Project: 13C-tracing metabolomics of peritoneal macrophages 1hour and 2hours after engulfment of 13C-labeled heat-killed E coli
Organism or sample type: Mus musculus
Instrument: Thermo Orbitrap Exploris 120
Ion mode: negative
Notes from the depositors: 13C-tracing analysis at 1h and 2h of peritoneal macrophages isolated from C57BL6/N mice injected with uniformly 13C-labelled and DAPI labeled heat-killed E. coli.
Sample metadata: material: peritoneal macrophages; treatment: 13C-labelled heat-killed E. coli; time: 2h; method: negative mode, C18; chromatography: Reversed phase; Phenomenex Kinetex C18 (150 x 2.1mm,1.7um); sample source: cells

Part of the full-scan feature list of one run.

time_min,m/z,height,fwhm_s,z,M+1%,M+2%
1.58,143.916,2.4e5,5,-,-,-
1.58,116.972,8.9e4,2,-,-,-
1.59,127.001,3.7e5,2,-,-,-
1.59,89.024,9.5e4,5,-,-,-
1.59,160.893,1.1e5,2,-,-,-
1.60,80.002,7.5e4,11,-,-,-
1.60,98.025,8.0e4,7,-,-,-
1.60,134.895,1.9e5,4,-,-,-
1.61,78.919,3.3e5,3,-,-,-
1.61,116.972,9.1e4,2,-,-,-
1.62,127.001,3.7e5,3,-,-,-
1.63,160.893,9.4e4,5,-,-,-
1.63,172.994,8.3e4,11,-,-,-
1.66,78.919,3.3e5,1,-,-,-
1.66,120.032,2.7e5,1,-,-,-
1.66,141.017,2.6e5,2,-,-,-
1.66,134.895,2.0e5,3,-,-,-
1.67,187.098,1.3e5,1,1,19,-
1.68,143.916,2.9e5,12,-,-,-
1.68,134.047,2.2e5,1,-,-,-
1.68,121.030,7.3e4,1,-,-,-
1.68,126.965,4.1e5,7,-,-,-
1.68,172.994,1.1e5,3,1,16,-
1.68,253.061,5.9e4,2,-,-,-
1.69,78.919,3.4e5,2,-,-,-
1.69,83.025,2.6e5,6,-,-,-
1.69,199.007,1.3e5,1,-,-,-
1.69,68.014,1.2e5,14,-,-,-
1.69,109.041,5.9e4,16,-,-,-
1.69,182.046,4.9e4,1,-,-,-
1.69,188.972,2.8e5,8,-,-,-
1.69,237.067,5.7e4,1,-,-,-
1.69,174.956,1.4e5,6,-,-,-
1.69,164.072,6.0e4,1,-,-,-
1.69,158.979,5.1e4,12,-,-,-
1.70,217.108,7.2e4,5,-,-,-
1.70,204.086,5.7e4,2,-,-,-
1.70,187.010,1.3e5,8,1,16,-
1.70,268.059,1.1e5,1,-,-,-
1.70,247.119,9.0e4,1,-,-,-
1.70,229.108,6.9e4,10,-,-,-
1.71,273.098,2.3e5,2,1,15,-
1.71,116.907,1.9e5,2,-,-,-
1.71,118.904,1.7e5,2,-,-,-
1.71,267.081,8.4e4,1,-,-,-
1.71,160.897,7.4e4,2,-,-,-
1.71,120.901,6.3e4,2,-,-,-
1.71,116.929,4.7e5,1,-,-,-
1.71,160.939,6.0e4,10,-,-,-
1.71,263.140,5.1e4,1,-,-,-
1.72,259.119,3.3e5,1,1,12,-
1.72,275.114,3.0e5,2,1,13,-
1.72,174.970,1.2e5,19,-,-,-
1.72,257.103,1.2e5,2,1,12,-
1.72,343.101,8.0e4,1,-,-,-
1.72,106.041,7.5e4,6,-,-,-
1.72,257.819,6.9e4,9,-,-,-
1.72,243.171,6.1e4,2,-,-,-
1.72,414.236,5.3e4,1,-,-,-
1.72,234.976,2.1e5,19,-,-,-
1.72,220.960,8.7e4,19,-,-,-
1.72,236.971,8.4e4,11,-,-,-
1.72,199.098,7.7e4,7,-,-,-
1.72,213.012,6.9e4,1,-,-,-
1.72,255.822,6.4e4,8,-,-,-
1.72,171.048,5.0e4,6,-,-,-
1.73,85.030,1.8e5,2,-,-,-
1.73,232.975,1.8e5,63,-,-,-
1.73,375.166,1.0e5,2,1,15,-
1.73,206.944,5.4e4,12,-,-,-
1.73,185.028,2.4e5,2,-,-,-
1.73,218.960,1.8e5,63,-,-,-
1.73,199.025,6.1e4,1,-,-,-
1.73,213.964,5.9e4,1,-,-,-
1.73,146.939,5.0e4,8,-,-,-
1.74,162.839,2.6e5,6,1,11,30
1.74,204.944,1.1e5,22,-,-,-
1.74,160.954,7.7e4,10,-,-,-
1.74,360.239,7.5e4,1,-,-,-
1.74,189.113,6.3e4,2,-,-,-
1.74,207.012,3.3e5,1,-,-,-
1.74,160.842,2.3e5,7,-,-,-
1.74,201.113,1.9e5,2,1,8,-
1.74,178.067,1.3e5,2,-,-,-
1.74,256.155,8.4e4,1,-,-,-
1.74,277.156,7.2e4,2,-,-,-
1.74,200.020,5.7e4,2,-,-,-
1.74,206.033,5.7e4,1,-,-,-
1.74,227.093,5.5e4,3,-,-,-
1.74,227.038,5.0e4,2,-,-,-
1.74,176.950,4.9e4,9,-,-,-
1.74,145.043,4.9e5,2,1,10,-
1.74,182.010,2.5e5,2,1,8,-
1.74,353.049,1.7e5,1,-,-,-
1.74,273.134,1.4e5,3,1,18,-
1.74,545.767,1.2e5,1,-,-,-
1.74,389.182,7.7e4,2,-,-,-
1.75,212.979,5.3e5,2,-,-,-
1.75,126.965,4.6e5,4,-,-,-
1.75,213.015,1.3e5,1,-,-,-
1.75,185.075,1.2e5,1,-,-,-
1.75,183.005,9.5e4,2,-,-,-
1.75,209.095,7.4e4,1,-,-,-
1.75,371.157,6.2e4,1,-,-,-
1.75,190.928,5.4e4,9,-,-,-
1.75,159.103,1.9e5,4,1,11,-
1.75,157.087,1.5e5,5,-,-,-
1.75,241.996,1.0e5,1,-,-,-
1.75,231.124,8.7e4,3,-,-,-
1.75,177.903,6.4e4,8,-,-,-
1.75,333.091,5.2e4,1,-,-,-
1.76,361.150,4.2e5,1,1,17,-
1.76,243.124,3.1e5,2,1,15,-
1.76,213.113,1.2e5,5,-,-,-
1.76,231.160,8.8e4,2,-,-,-
1.76,153.092,5.4e4,2,-,-,-
1.76,127.001,4.2e5,6,-,-,-
1.76,183.103,2.7e5,3,-,-,-
1.76,192.083,1.0e5,2,-,-,-
1.76,201.077,8.2e4,6,-,-,-
1.76,220.049,6.1e4,1,-,-,-
1.76,601.236,5.3e4,2,-,-,-
1.76,135.903,5.1e4,6,-,-,-
1.77,173.118,4.2e5,5,-,-,-
1.77,297.171,1.9e5,1,-,-,-
1.77,295.122,1.6e5,1,-,-,-
1.77,461.167,1.4e5,2,-,-,-
1.77,173.037,8.7e4,2,-,-,-
1.77,99.926,7.9e4,20,-,-,-
1.77,275.150,5.9e4,7,-,-,-
1.77,403.197,1.3e5,2,-,-,-
1.77,280.000,1.2e5,4,-,-,-
1.77,213.880,7.5e4,6,-,-,-
1.77,227.057,5.8e4,2,-,-,-
1.77,144.916,5.1e4,2,-,-,-
1.77,244.985,5.1e4,2,-,-,-
1.77,487.306,4.8e4,1,-,-,-
1.78,214.145,5.2e5,2,1,16,-
1.78,287.150,2.0e5,2,-,-,-
1.78,262.033,1.6e5,6,-,-,-
1.78,157.069,9.2e4,3,-,-,-
1.78,318.905,6.6e4,2,-,-,-
1.78,341.161,6.0e4,4,-,-,-
1.78,241.057,5.9e4,2,-,-,-
1.78,199.090,5.0e4,1,-,-,-
1.78,181.087,4.8e4,5,-,-,-
1.78,177.095,4.8e4,4,-,-,-
1.78,236.096,3.9e5,1,-,-,-
1.78,227.129,3.1e5,7,1,19,-
1.78,234.064,2.4e5,2,-,-,-
1.78,328.974,1.2e5,4,-,-,-
1.78,237.111,1.0e5,2,-,-,-
1.78,244.023,8.9e4,2,-,-,-
1.78,171.947,8.0e4,5,-,-,-
1.78,224.056,7.7e4,1,-,-,-
1.78,241.574,2.6e5,2,-,-,-
1.78,290.028,2.1e5,6,-,-,-
1.78,406.130,1.9e5,7,-,-,-
1.78,175.080,1.6e5,5,-,-,-
1.78,257.139,1.4e5,7,-,-,-
1.78,269.140,1.3e5,5,-,-,-
1.78,562.085,1.1e5,3,-,-,-
1.78,68.996,8.9e4,25,-,-,-
1.78,255.124,8.8e4,8,-,-,-
1.78,242.070,7.8e4,2,-,-,-
1.78,197.020,7.0e4,1,-,-,-
1.78,165.056,6.5e4,4,-,-,-
1.78,179.071,6.3e4,4,-,-,-
1.78,283.119,6.2e4,4,-,-,-
1.78,835.974,5.9e4,2,2,68,-
1.78,319.140,5.7e4,5,-,-,-
1.78,281.997,5.3e4,3,-,-,-
1.78,505.134,5.0e4,2,-,-,-
1.79,185.082,3.1e5,2,-,-,-
1.79,247.072,1.6e5,2,2,33,-
1.79,289.129,1.5e5,3,-,-,-
1.79,331.140,9.0e4,4,-,-,-
1.79,329.161,8.2e4,6,-,-,-
1.79,253.047,7.6e4,1,-,-,-
1.79,441.198,7.3e4,1,-,-,-
1.79,357.977,3.2e5,6,1,22,47
1.79,281.143,3.1e5,2,1,15,-
1.79,87.009,2.1e5,5,-,-,-
1.79,483.152,1.9e5,2,1,24,-
1.79,171.066,1.5e5,2,-,-,-
1.79,217.010,1.1e5,1,-,-,-
1.79,305.124,8.3e4,2,-,-,-
1.79,288.079,7.1e4,4,-,-,-
1.79,967.519,7.0e4,7,2,71,-
1.79,577.108,5.8e4,2,-,-,-
1.80,519.149,3.8e5,2,1,29,11
1.80,189.077,3.8e5,2,-,-,-
1.80,300.043,3.5e5,4,1,21,-
1.80,959.019,3.0e5,5,-,-,-
1.80,363.943,2.7e5,5,-,-,-
1.80,687.272,1.5e5,2,-,-,-
1.80,483.164,1.3e5,1,-,-,-
1.80,568.051,1.2e5,3,-,-,-
1.80,737.252,1.2e5,1,-,-,-
1.80,211.098,1.2e5,3,-,-,-
1.80,317.124,1.1e5,3,-,-,-
1.80,363.166,8.8e4,5,-,-,-
1.80,151.040,8.8e4,10,-,-,-
1.80,416.980,8.3e4,7,-,-,-
1.80,268.072,5.2e4,5,-,-,-
1.80,261.026,2.3e5,9,-,-,-
1.80,245.139,2.3e5,4,-,-,-
1.80,417.213,2.3e5,2,-,-,-
1.80,343.140,1.6e5,3,-,-,-
1.80,354.031,1.3e5,4,-,-,-
1.80,241.108,1.3e5,4,-,-,-
1.80,99.045,1.1e5,11,-,-,-
1.80,303.145,1.1e5,4,-,-,-
1.80,368.122,8.8e4,1,-,-,-
1.80,289.166,8.3e4,2,-,-,-
1.80,484.108,7.8e4,5,-,-,-
1.80,357.192,6.9e4,8,-,-,-
1.80,407.131,6.5e4,4,-,-,-
1.80,145.051,6.2e4,7,-,-,-
1.80,481.247,6.0e4,5,-,-,-
1.80,570.048,5.7e4,4,-,-,-
1.80,329.124,5.3e4,4,-,-,-
1.80,340.011,5.1e4,5,-,-,-
1.81,257.103,4.5e5,4,1,15,-
1.81,355.029,4.2e5,4,1,15,-
1.81,363.060,2.9e5,4,-,-,-
1.81,445.138,1.5e5,4,-,-,-
1.81,367.032,1.5e5,5,-,-,-
1.81,401.916,1.3e5,8,-,-,-
1.81,273.127,1.3e5,1,-,-,-
1.81,343.125,1.1e5,5,-,-,-
1.81,279.127,1.1e5,5,-,-,-
1.81,954.009,9.8e4,4,-,-,-
1.81,532.074,9.2e4,6,-,-,-
1.81,168.103,9.0e4,4,-,-,-
1.81,521.119,8.0e4,6,-,-,-
1.81,197.082,7.6e4,4,-,-,-
1.81,291.145,6.3e4,6,-,-,-
1.81,377.076,5.5e4,3,-,-,-
1.81,267.073,5.3e5,6,1,8,-
1.81,300.098,4.4e5,5,-,-,-
1.81,302.073,3.9e5,6,-,-,-
1.81,322.000,3.6e5,5,1,21,-
1.81,377.022,3.3e5,4,-,-,-
1.81,945.510,2.7e5,4,2,79,-
1.81,101.024,2.3e5,32,-,-,-
1.81,365.939,2.1e5,6,-,-,-
1.81,380.051,1.7e5,4,-,-,-
1.81,967.017,1.3e5,5,-,-,-
1.81,259.192,1.3e5,2,-,-,-
1.81,259.155,1.2e5,2,-,-,-
1.81,306.991,1.1e5,10,-,-,-
1.81,223.064,1.1e5,4,-,-,-
1.81,268.983,1.1e5,1,-,-,-
1.81,511.183,1.0e5,2,-,-,-
1.81,222.070,8.0e4,5,-,-,-
1.81,435.019,7.5e4,5,-,-,-
1.81,389.146,6.9e4,2,-,-,-
1.81,195.103,6.8e4,3,-,-,-
1.81,337.009,6.7e4,4,-,-,-
1.81,960.523,6.1e4,3,-,-,-
1.81,413.203,6.0e4,2,-,-,-
1.81,71.271,5.9e4,5,-,-,-
1.81,117.056,5.9e4,3,-,-,-
1.81,76.969,5.8e4,5,-,-,-
1.81,302.040,5.1e4,2,-,-,-
1.81,180.973,5.1e4,2,-,-,-
1.81,411.188,5.0e4,4,-,-,-
1.81,319.176,4.8e4,2,-,-,-
1.82,278.051,3.5e5,5,-,-,-
1.82,262.096,2.0e5,2,-,-,-
1.82,482.254,1.9e5,4,-,-,-
1.82,194.906,1.7e5,11,-,-,-
1.82,115.040,1.5e5,26,-,-,-
1.82,498.290,8.6e4,2,-,-,-
1.82,143.071,8.6e4,19,-,-,-
1.82,321.156,8.4e4,3,-,-,-
1.82,425.203,6.1e4,3,-,-,-
1.82,325.168,6.0e4,2,-,-,-
1.82,101.061,5.9e4,14,-,-,-
1.82,341.109,5.6e4,6,-,-,-
1.82,321.046,5.5e4,1,-,-,-
1.82,569.051,5.5e4,2,-,-,-
1.82,281.249,5.4e4,6,-,-,-
1.82,158.939,5.2e4,9,-,-,-
1.82,205.108,5.1e4,8,-,-,-
1.82,143.108,4.9e4,4,-,-,-
1.82,241.145,3.7e5,3,1,16,-
1.82,301.166,3.1e5,2,-,-,-
1.82,102.957,1.9e5,12,-,-,-
1.82,960.024,1.3e5,4,-,-,-
1.82,357.003,6.4e4,2,-,-,-
1.82,384.968,5.6e4,5,-,-,-
1.82,171.028,5.2e4,6,-,-,-
1.83,279.048,2.2e5,6,-,-,-
1.83,307.065,1.6e5,5,-,-,-
1.83,412.998,9.8e4,3,-,-,-
1.83,321.081,9.1e4,6,-,-,-
1.83,351.052,8.9e4,6,-,-,-
1.83,373.187,8.6e4,10,-,-,-
1.83,379.018,6.7e4,3,-,-,-
1.83,347.244,6.4e4,2,-,-,-
1.83,261.098,6.3e4,2,-,-,-
1.83,297.134,6.0e4,7,-,-,-
1.83,73.029,5.7e4,5,-,-,-
1.83,389.218,5.4e4,3,-,-,-
1.83,333.192,5.1e4,4,-,-,-
1.83,431.229,4.9e5,2,1,25,-
1.83,301.096,3.7e5,6,-,-,-
1.83,569.201,2.6e5,1,1,38,22
1.83,362.970,2.5e5,1,-,-,-
1.83,135.045,2.2e5,3,-,-,-
1.83,121.030,2.2e5,6,-,-,-
1.83,297.065,1.7e5,6,-,-,-
1.83,281.088,1.4e5,4,-,-,-
1.83,305.161,1.4e5,4,-,-,-
1.83,249.153,1.3e5,2,-,-,-
1.83,347.047,1.1e5,7,-,-,-
1.83,225.113,1.0e5,3,-,-,-
1.83,333.156,1.0e5,4,-,-,-
1.83,329.109,8.0e4,6,-,-,-
1.83,407.192,6.4e4,3,-,-,-
1.83,434.991,6.3e4,4,-,-,-
1.83,353.070,6.1e4,5,-,-,-
1.83,167.071,5.5e4,2,-,-,-
1.83,97.066,5.4e4,5,-,-,-
1.83,231.069,5.4e4,6,-,-,-
1.83,87.045,5.3e4,10,-,-,-
1.83,303.073,5.0e4,3,-,-,-
1.83,318.980,2.3e5,2,-,-,-
1.83,773.309,1.9e5,1,1,40,-
1.83,146.025,1.6e5,4,-,-,-
1.83,596.220,1.4e5,1,-,-,-
1.83,633.149,9.5e4,1,-,-,-
1.83,304.990,8.9e4,9,-,-,-
1.83,601.211,8.1e4,2,-,-,-
1.83,104.954,7.8e4,9,-,-,-
1.83,91.004,7.5e4,3,-,-,-
1.83,313.148,7.5e4,2,-,-,-
1.83,71.014,7.1e4,3,-,-,-
1.84,317.161,1.2e5,5,-,-,-
1.84,301.103,1.1e5,5,-,-,-
1.84,116.972,9.7e4,8,-,-,-
1.84,203.092,7.1e4,11,-,-,-
1.84,591.183,6.6e4,1,-,-,-
1.84,325.148,6.4e4,3,-,-,-
1.84,317.197,6.3e4,2,-,-,-
1.84,405.213,5.0e4,3,-,-,-
1.84,215.092,4.2e5,2,1,13,-
1.84,115.076,1.4e5,7,-,-,-
1.84,482.756,1.0e5,7,-,-,-
1.84,271.119,9.6e4,9,-,-,-
1.84,313.129,7.5e4,4,-,-,-
1.84,427.219,7.2e4,4,-,-,-
1.84,303.181,7.1e4,10,-,-,-
1.85,447.134,2.6e5,2,-,-,-
1.85,284.103,1.2e5,7,-,-,-
1.85,222.067,1.1e5,6,-,-,-
1.85,363.202,9.8e4,2,-,-,-
1.85,253.108,8.6e4,5,-,-,-
1.85,300.992,8.4e4,9,-,-,-
1.85,394.976,6.8e4,2,-,-,-
1.85,269.103,6.4e4,2,-,-,-
1.85,297.171,5.9e4,6,-,-,-
1.85,72.993,5.8e4,3,-,-,-
1.85,302.990,5.5e4,4,-,-,-
1.85,343.213,5.1e4,4,-,-,-
1.86,141.017,4.8e5,22,-,-,-
1.86,303.991,8.6e4,11,-,-,-
1.86,403.234,8.2e4,3,-,-,-
1.86,324.179,7.9e4,1,-,-,-
1.86,359.171,7.7e4,11,-,-,-
1.86,299.113,5.4e4,6,-,-,-
1.86,118.016,5.3e4,2,-,-,-
1.86,445.147,5.0e4,3,-,-,-
1.86,310.164,3.6e5,1,-,-,-
1.86,165.041,3.0e5,2,-,-,-
1.86,368.977,2.8e5,2,-,-,-
1.86,300.135,2.1e5,2,-,-,-
1.86,482.263,2.0e5,1,-,-,-
1.86,349.073,1.8e5,6,-,-,-
1.86,278.153,1.7e5,2,-,-,-
1.86,267.160,1.5e5,3,-,-,-
1.86,315.145,1.0e5,7,-,-,-
1.86,213.056,9.8e4,2,-,-,-
1.86,172.958,9.3e4,5,-,-,-
1.86,387.203,9.1e4,6,-,-,-
1.86,197.118,9.0e4,10,-,-,-
1.86,96.970,7.1e4,5,-,-,-
1.86,225.062,6.8e4,1,-,-,-
1.86,287.114,6.3e4,11,-,-,-
1.87,412.966,3.9e5,2,-,-,-
1.87,89.024,2.8e5,15,-,-,-
1.87,313.115,2.1e5,8,-,-,-
1.87,342.101,1.4e5,2,-,-,-
1.87,327.164,1.3e5,2,-,-,-
1.87,483.262,1.2e5,8,2,43,-
1.87,264.158,1.1e5,2,-,-,-
1.87,301.129,1.0e5,8,-,-,-
1.87,302.132,9.6e4,2,-,-,-
